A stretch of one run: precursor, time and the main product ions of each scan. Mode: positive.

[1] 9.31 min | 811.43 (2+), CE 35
peak_mz, height %
666.18, 16
679.85, 30
680.58, 33
722.36, 10
723.09, 9
727.90, 7
736.65, 100
737.60, 18
787.93, 12
788.69, 9
793.30, 7
794.10, 5
994.52, 5
1065.56, 8
1066.70, 5
1164.58, 16
1165.60, 10
1221.61, 9

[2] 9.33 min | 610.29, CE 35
peak_mz, height %
195.13, 15
236.23, 10
365.32, 13
366.30, 5
368.34, 8
395.35, 4
396.47, 7
397.31, 88
398.31, 22
436.15, 13
437.27, 3
448.29, 100
449.31, 25
450.32, 6
577.33, 22
578.34, 10

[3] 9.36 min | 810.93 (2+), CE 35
peak_mz, height %
666.09, 28
680.08, 100
680.95, 17
681.61, 8
722.66, 25
727.64, 12
736.36, 100
737.09, 100
738.06, 8
788.12, 26
794.18, 8
994.47, 8
1065.53, 16
1066.61, 9
1164.56, 38
1165.59, 18
1221.59, 17
1222.63, 10

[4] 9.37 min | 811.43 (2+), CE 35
peak_mz, height %
666.13, 33
679.88, 56
680.54, 52
681.56, 8
722.67, 23
736.40, 98
737.10, 100
787.95, 20
788.66, 19
793.23, 11
794.19, 8
1065.56, 14
1066.59, 8
1164.62, 32
1165.64, 14
1166.58, 7
1221.59, 14
1222.64, 9

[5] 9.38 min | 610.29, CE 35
peak_mz, height %
195.10, 17
224.24, 3
236.21, 8
365.32, 12
366.28, 3
368.23, 12
369.24, 3
395.32, 4
397.27, 98
398.31, 23
399.36, 3
436.24, 16
448.30, 100
449.39, 23
450.33, 4
577.29, 24
578.32, 10

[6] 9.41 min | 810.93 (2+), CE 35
peak_mz, height %
666.08, 16
680.09, 60
681.02, 13
722.69, 17
728.22, 5
736.66, 100
737.60, 22
788.17, 20
789.15, 5
793.14, 9
794.03, 5
994.52, 6
1065.58, 7
1066.58, 5
1164.57, 21
1165.58, 12
1221.56, 8
1222.70, 8

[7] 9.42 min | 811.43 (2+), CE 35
peak_mz, height %
308.24, 4
666.08, 15
667.04, 4
680.10, 52
681.11, 9
682.08, 4
722.60, 16
723.45, 6
736.63, 100
737.49, 16
738.20, 4
788.26, 15
789.06, 5
793.08, 8
1065.61, 9
1164.56, 18
1165.63, 10
1221.66, 9

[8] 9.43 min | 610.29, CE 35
peak_mz, height %
195.09, 14
236.14, 9
365.23, 10
366.27, 4
368.26, 9
395.31, 3
397.19, 100
398.24, 23
436.20, 13
448.26, 88
449.28, 20
450.26, 4
577.40, 22
578.35, 7

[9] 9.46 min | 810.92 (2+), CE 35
peak_mz, height %
666.10, 15
679.85, 32
680.48, 24
681.25, 8
722.72, 12
723.66, 4
736.66, 100
737.58, 19
788.06, 11
793.54, 9
994.57, 4
1065.52, 7
1066.59, 8
1164.55, 15
1165.61, 7
1166.71, 4
1221.63, 9
1222.66, 5

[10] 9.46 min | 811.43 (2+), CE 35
peak_mz, height %
666.14, 18
680.12, 55
681.13, 15
722.44, 10
723.14, 9
736.70, 100
737.61, 27
787.93, 13
788.74, 8
793.69, 8
994.52, 4
1065.57, 9
1066.50, 4
1164.63, 21
1165.62, 10
1166.68, 4
1221.70, 7
1222.69, 4

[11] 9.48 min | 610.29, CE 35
peak_mz, height %
174.07, 3
195.15, 13
224.13, 4
236.26, 8
365.27, 13
366.33, 4
368.21, 12
396.27, 4
397.33, 100
398.31, 25
399.33, 4
436.14, 12
448.28, 93
449.26, 24
450.31, 4
577.36, 23
578.29, 8
592.36, 4

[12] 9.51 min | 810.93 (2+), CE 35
peak_mz, height %
665.94, 10
666.75, 4
679.90, 35
680.52, 28
722.43, 10
723.08, 8
736.66, 100
737.60, 18
788.15, 20
789.07, 4
793.19, 7
794.18, 5
994.52, 5
1065.48, 7
1164.62, 15
1165.63, 12
1221.64, 8
1222.66, 5

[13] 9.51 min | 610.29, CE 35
peak_mz, height %
195.16, 17
236.26, 8
365.18, 13
366.19, 5
368.36, 12
395.34, 4
396.56, 12
397.31, 97
398.31, 23
399.30, 4
436.15, 13
448.25, 100
449.32, 24
450.39, 5
577.34, 22
578.30, 8

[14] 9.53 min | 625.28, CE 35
peak_mz, height %
195.09, 5
363.23, 3
381.27, 11
395.34, 21
396.41, 4
411.19, 6
412.63, 5
413.30, 52
414.30, 8
448.29, 3
593.34, 20
594.36, 7
607.35, 100
608.30, 42

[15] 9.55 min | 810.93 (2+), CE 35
peak_mz, height %
665.85, 11
666.46, 8
680.12, 64
681.03, 11
722.69, 18
723.59, 6
727.78, 6
736.60, 100
737.61, 21
788.14, 16
789.06, 5
793.75, 8
1065.58, 11
1066.59, 5
1164.59, 19
1165.62, 13
1221.58, 10
1222.65, 6

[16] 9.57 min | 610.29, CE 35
peak_mz, height %
195.20, 16
236.07, 8
365.27, 14
366.32, 5
368.26, 10
395.31, 4
396.58, 10
397.29, 95
398.27, 29
434.35, 3
436.22, 13
437.26, 4
448.30, 100
449.27, 23
577.31, 26
578.34, 9
592.23, 3

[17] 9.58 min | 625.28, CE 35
peak_mz, height %
195.18, 5
322.31, 3
381.27, 10
395.32, 18
396.32, 4
411.18, 3
412.43, 6
413.31, 49
414.36, 8
450.43, 3
593.26, 15
594.42, 5
607.39, 100
608.37, 33

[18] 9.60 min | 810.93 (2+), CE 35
peak_mz, height %
666.14, 18
667.12, 5
679.84, 39
680.62, 33
722.48, 9
723.10, 10
727.95, 6
736.64, 100
737.55, 19
787.82, 7
788.61, 14
994.46, 5
1065.52, 13
1164.62, 20
1165.61, 13
1166.73, 4
1221.60, 9
1222.56, 6

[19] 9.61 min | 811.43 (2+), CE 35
peak_mz, height %
308.31, 6
666.11, 22
680.14, 83
681.08, 21
722.67, 17
727.70, 6
736.45, 100
737.13, 83
788.18, 29
792.91, 8
793.66, 11
1065.55, 13
1066.52, 10
1164.51, 32
1165.58, 17
1166.71, 7
1221.55, 10
1222.61, 7

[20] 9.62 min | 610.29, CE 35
peak_mz, height %
195.13, 17
236.25, 10
365.29, 12
366.26, 5
368.31, 13
395.28, 4
396.40, 9
397.30, 93
398.32, 24
399.44, 4
436.32, 10
437.32, 4
448.24, 100
449.27, 24
450.32, 4
577.29, 26
578.34, 10
593.49, 3

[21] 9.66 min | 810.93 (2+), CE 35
peak_mz, height %
666.16, 20
666.98, 5
680.13, 68
681.20, 12
722.65, 17
723.50, 6
727.85, 9
736.68, 100
737.52, 19
788.10, 17
793.31, 13
994.59, 6
1065.71, 10
1164.58, 22
1165.62, 14
1166.50, 6
1221.71, 12
1222.63, 6

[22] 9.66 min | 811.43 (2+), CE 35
peak_mz, height %
665.83, 7
666.67, 12
679.80, 32
680.57, 29
681.49, 5
722.68, 13
727.84, 6
736.66, 100
737.57, 24
787.88, 8
788.60, 9
793.67, 6
994.55, 5
1065.60, 11
1164.58, 14
1165.60, 12
1221.57, 5
1222.62, 7

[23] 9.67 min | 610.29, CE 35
peak_mz, height %
195.16, 15
236.19, 7
365.26, 12
366.34, 5
368.28, 8
369.20, 4
395.34, 6
397.26, 100
398.29, 23
436.20, 13
448.30, 85
449.29, 18
450.29, 4
577.36, 19
578.41, 8
592.39, 3

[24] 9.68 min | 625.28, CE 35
peak_mz, height %
195.21, 6
363.38, 5
381.37, 6
395.37, 16
396.25, 5
411.35, 9
413.27, 50
414.33, 12
450.16, 4
562.38, 3
593.33, 14
594.20, 5
607.32, 100
608.35, 39
609.31, 4

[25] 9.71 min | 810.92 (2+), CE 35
peak_mz, height %
665.89, 9
666.59, 9
680.10, 67
681.08, 14
722.67, 18
723.60, 4
727.67, 6
736.66, 100
737.61, 17
788.19, 13
793.71, 6
1065.47, 8
1066.49, 5
1164.63, 17
1165.62, 12
1166.62, 5
1221.66, 10
1222.64, 6

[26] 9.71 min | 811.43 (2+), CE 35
peak_mz, height %
666.14, 25
680.10, 89
681.19, 18
722.71, 21
723.52, 10
727.78, 7
728.53, 8
736.47, 100
737.13, 87
738.06, 11
788.13, 27
793.68, 8
994.57, 8
1065.53, 15
1164.62, 32
1165.59, 18
1221.58, 12
1222.66, 10

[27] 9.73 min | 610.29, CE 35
peak_mz, height %
195.12, 15
224.22, 3
236.19, 8
365.20, 9
366.26, 6
368.22, 12
381.36, 4
395.36, 4
397.23, 100
398.23, 23
399.35, 3
436.19, 12
448.29, 93
449.33, 20
450.29, 4
577.34, 23
578.44, 8
591.32, 4

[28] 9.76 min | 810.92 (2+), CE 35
peak_mz, height %
665.98, 20
680.11, 98
681.19, 20
722.39, 20
723.08, 15
727.77, 10
736.37, 100
737.10, 93
788.20, 21
789.12, 7
793.53, 14
994.56, 6
1065.52, 16
1066.52, 10
1164.62, 30
1165.63, 12
1221.56, 16
1222.57, 12

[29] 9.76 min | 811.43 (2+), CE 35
peak_mz, height %
665.87, 7
666.62, 10
679.84, 37
680.58, 35
681.51, 5
722.66, 18
723.58, 5
727.51, 5
736.61, 100
737.56, 24
787.94, 9
788.60, 15
793.12, 8
1065.48, 9
1164.60, 18
1165.62, 9
1221.62, 9
1222.71, 5

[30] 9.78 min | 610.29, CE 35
peak_mz, height %
192.29, 3
195.09, 17
236.30, 6
365.24, 14
366.34, 4
368.26, 11
397.23, 100
398.32, 25
399.36, 4
434.21, 3
436.25, 14
437.37, 4
448.26, 90
449.31, 25
450.35, 5
577.33, 30
578.40, 8
592.36, 4

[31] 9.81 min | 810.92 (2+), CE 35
peak_mz, height %
665.92, 22
666.57, 16
680.08, 89
681.05, 24
722.58, 26
727.70, 11
736.32, 100
737.13, 100
737.98, 8
788.21, 28
793.30, 11
794.05, 7
1065.59, 20
1066.62, 8
1164.64, 26
1165.65, 18
1221.52, 13
1222.59, 11

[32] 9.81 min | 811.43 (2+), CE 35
peak_mz, height %
666.10, 20
680.15, 62
681.10, 13
722.71, 13
723.74, 4
727.70, 6
728.44, 5
736.64, 100
737.58, 20
788.16, 14
793.40, 7
794.07, 8
994.55, 5
1065.52, 8
1164.55, 21
1165.63, 14
1221.58, 7
1222.70, 5

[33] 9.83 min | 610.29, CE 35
peak_mz, height %
195.13, 15
224.17, 3
236.19, 8
365.11, 14
366.30, 5
368.29, 11
395.27, 3
396.43, 8
397.29, 100
398.34, 26
399.41, 4
436.10, 11
448.25, 97
449.24, 29
577.32, 26
578.31, 11
592.41, 4

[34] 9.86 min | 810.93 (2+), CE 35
peak_mz, height %
665.86, 16
666.64, 13
680.03, 85
681.06, 22
722.71, 19
727.69, 9
736.44, 100
737.11, 79
738.09, 8
787.89, 13
788.76, 13
793.21, 11
1065.50, 12
1066.59, 8
1164.61, 28
1165.70, 18
1221.64, 14
1222.64, 13

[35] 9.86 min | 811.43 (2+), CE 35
peak_mz, height %
666.02, 18
680.05, 100
681.06, 19
722.72, 27
727.81, 10
736.40, 83
737.04, 89
737.92, 13
788.19, 28
789.04, 9
793.24, 10
1065.54, 13
1066.60, 15
1164.55, 34
1165.68, 21
1166.87, 8
1221.59, 16
1222.72, 8

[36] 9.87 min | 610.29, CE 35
peak_mz, height %
195.16, 16
224.16, 3
236.33, 8
365.31, 14
366.33, 3
368.15, 14
396.51, 9
397.33, 96
398.32, 29
399.27, 4
436.20, 14
448.26, 100
449.22, 24
450.38, 3
577.28, 28
578.31, 8

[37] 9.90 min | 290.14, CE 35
peak_mz, height %
143.15, 6
161.15, 100
162.19, 7
201.12, 5
272.35, 6

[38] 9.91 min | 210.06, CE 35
peak_mz, height %
175.06, 7
192.97, 100
193.96, 4

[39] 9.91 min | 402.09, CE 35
peak_mz, height %
174.27, 8
182.42, 7
205.08, 83
210.15, 58
222.65, 16
240.10, 30
241.19, 28
242.87, 14
251.20, 10
346.31, 7
347.48, 7
349.21, 13
354.15, 8
366.43, 18
383.08, 100
384.10, 21
385.08, 22
392.90, 13

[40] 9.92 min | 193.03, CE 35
peak_mz, height %
146.14, 4
147.01, 6
174.97, 100

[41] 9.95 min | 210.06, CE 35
peak_mz, height %
174.98, 7
192.94, 100
194.04, 4

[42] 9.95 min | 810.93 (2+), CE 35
peak_mz, height %
665.87, 12
666.61, 10
679.84, 28
680.57, 36
722.42, 9
723.18, 8
727.61, 4
736.61, 100
737.60, 18
787.95, 12
788.62, 10
793.29, 7
1065.62, 8
1164.64, 18
1165.61, 9
1166.67, 4
1221.62, 7
1222.73, 5

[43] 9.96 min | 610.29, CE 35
peak_mz, height %
195.14, 13
236.13, 8
365.20, 9
366.32, 6
368.18, 8
395.28, 4
397.26, 100
398.28, 24
436.15, 11
448.30, 86
449.30, 21
450.14, 5
577.36, 19
578.48, 6

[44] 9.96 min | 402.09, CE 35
peak_mz, height %
152.24, 24
175.21, 22
195.38, 15
205.04, 100
210.15, 35
213.19, 15
222.66, 32
240.38, 47
250.35, 17
257.01, 22
276.25, 25
308.32, 33
328.94, 53
336.32, 21
337.75, 69
342.34, 20
384.32, 22
385.09, 65

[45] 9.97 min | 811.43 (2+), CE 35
peak_mz, height %
666.05, 32
667.04, 7
680.09, 87
680.99, 17
722.43, 10
723.09, 13
728.47, 7
736.37, 93
737.21, 100
788.14, 23
793.67, 9
994.49, 7
1065.59, 12
1164.57, 33
1165.63, 17
1166.69, 8
1221.65, 12
1222.59, 7

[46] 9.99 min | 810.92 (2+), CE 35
peak_mz, height %
666.14, 18
679.80, 38
680.50, 34
722.45, 7
723.19, 12
736.62, 100
737.57, 20
787.92, 10
788.61, 10
793.19, 6
793.98, 4
1065.64, 7
1066.63, 5
1164.58, 20
1165.61, 10
1166.71, 4
1221.65, 8
1222.66, 4

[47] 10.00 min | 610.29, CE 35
peak_mz, height %
195.13, 16
236.29, 7
365.29, 12
366.23, 5
368.15, 12
395.38, 4
396.60, 10
397.30, 97
398.28, 22
399.35, 4
436.23, 12
437.22, 3
448.28, 100
449.26, 22
450.22, 5
577.38, 21
578.35, 8
592.34, 3

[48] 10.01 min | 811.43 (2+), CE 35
peak_mz, height %
666.10, 21
680.04, 100
681.02, 20
722.68, 30
723.65, 5
727.62, 8
736.38, 83
737.11, 94
788.08, 19
788.89, 7
793.63, 10
994.54, 8
1065.58, 15
1164.63, 26
1165.58, 14
1166.64, 6
1221.61, 14
1222.61, 8

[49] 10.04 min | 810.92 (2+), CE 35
peak_mz, height %
666.21, 26
680.12, 72
681.14, 14
722.40, 11
723.05, 14
727.61, 10
736.68, 100
737.62, 25
788.08, 15
789.08, 5
793.29, 10
1065.58, 10
1066.63, 5
1164.61, 23
1165.66, 13
1166.71, 6
1221.64, 9
1222.64, 8

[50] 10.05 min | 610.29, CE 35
peak_mz, height %
174.09, 3
192.10, 3
195.19, 17
236.23, 8
365.35, 10
366.37, 5
368.26, 12
397.25, 100
398.32, 25
434.36, 5
436.22, 15
448.21, 93
449.23, 22
450.26, 4
577.27, 25
578.29, 11
592.35, 3

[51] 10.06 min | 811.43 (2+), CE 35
peak_mz, height %
665.90, 10
666.54, 11
679.82, 34
680.51, 36
722.34, 8
722.96, 8
727.60, 6
736.65, 100
737.58, 27
788.27, 15
789.10, 5
793.28, 10
994.51, 5
1065.56, 8
1164.61, 21
1165.54, 15
1221.65, 10
1222.59, 8

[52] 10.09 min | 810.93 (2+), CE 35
peak_mz, height %
665.90, 10
666.64, 9
680.07, 65
681.08, 12
722.61, 16
727.82, 6
736.68, 100
737.57, 21
787.89, 9
788.68, 8
793.23, 8
994.45, 5
1065.61, 10
1066.46, 5
1164.59, 18
1165.60, 10
1221.62, 9
1222.78, 7

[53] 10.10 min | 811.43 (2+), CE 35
peak_mz, height %
666.01, 20
680.11, 62
681.06, 10
722.60, 16
736.62, 100
737.56, 18
787.89, 9
788.56, 10
789.51, 5
793.17, 9
794.00, 5
994.53, 5
1065.62, 9
1066.63, 6
1164.63, 24
1165.67, 12
1221.62, 9
1222.61, 5

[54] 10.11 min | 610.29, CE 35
peak_mz, height %
195.09, 15
236.24, 7
365.29, 12
366.28, 4
368.35, 11
397.24, 100
398.28, 24
436.24, 11
437.29, 3
448.28, 93
449.29, 23
450.36, 3
577.36, 24
578.32, 7
592.37, 4

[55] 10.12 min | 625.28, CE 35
peak_mz, height %
195.09, 4
381.34, 9
395.40, 17
396.38, 4
411.28, 6
413.27, 38
414.41, 12
448.47, 3
593.31, 14
594.43, 4
607.33, 100
608.39, 27

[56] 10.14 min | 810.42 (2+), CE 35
peak_mz, height %
666.09, 25
667.07, 9
679.90, 55
680.57, 59
722.39, 18
723.12, 10
727.72, 11
736.38, 83
737.08, 100
737.94, 12
788.17, 29
994.52, 7
1065.50, 18
1066.57, 8
1164.54, 24
1165.66, 23
1221.65, 15
1222.71, 8

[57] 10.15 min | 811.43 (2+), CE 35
peak_mz, height %
666.08, 12
680.08, 52
681.04, 13
722.35, 8
722.98, 11
727.93, 7
736.65, 100
737.59, 21
787.92, 12
788.56, 9
793.16, 8
794.11, 7
994.50, 5
1065.53, 9
1164.58, 17
1165.60, 11
1221.66, 8
1222.60, 6

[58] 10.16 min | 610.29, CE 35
peak_mz, height %
195.17, 12
236.29, 7
365.24, 11
366.39, 5
368.25, 9
395.30, 4
397.29, 100
398.31, 24
399.36, 3
436.29, 12
448.22, 88
449.23, 23
450.37, 4
577.29, 24
578.36, 8
591.34, 3
592.36, 4

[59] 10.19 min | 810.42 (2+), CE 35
peak_mz, height %
665.88, 14
666.58, 10
679.83, 35
680.62, 34
681.57, 5
722.64, 19
728.07, 4
736.63, 100
737.54, 16
787.87, 9
788.64, 11
793.51, 9
1065.51, 7
1066.57, 5
1164.63, 20
1165.56, 12
1221.70, 8
1222.59, 5

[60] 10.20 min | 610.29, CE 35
peak_mz, height %
195.14, 18
236.27, 7
365.22, 14
366.37, 5
368.20, 12
395.30, 4
396.61, 11
397.30, 100
398.31, 26
399.36, 4
436.22, 13
437.34, 4
448.25, 94
449.29, 26
450.36, 3
577.29, 28
578.33, 9
592.31, 4

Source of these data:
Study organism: Glycine max
Mass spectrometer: LTQ-FT (Thermo Fisher Scientific)
Run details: cultivar: Koitozairai; organism: Glycine max; tissue: green seed
Study: Comparison of seed metabolites among soybean varieties
Repository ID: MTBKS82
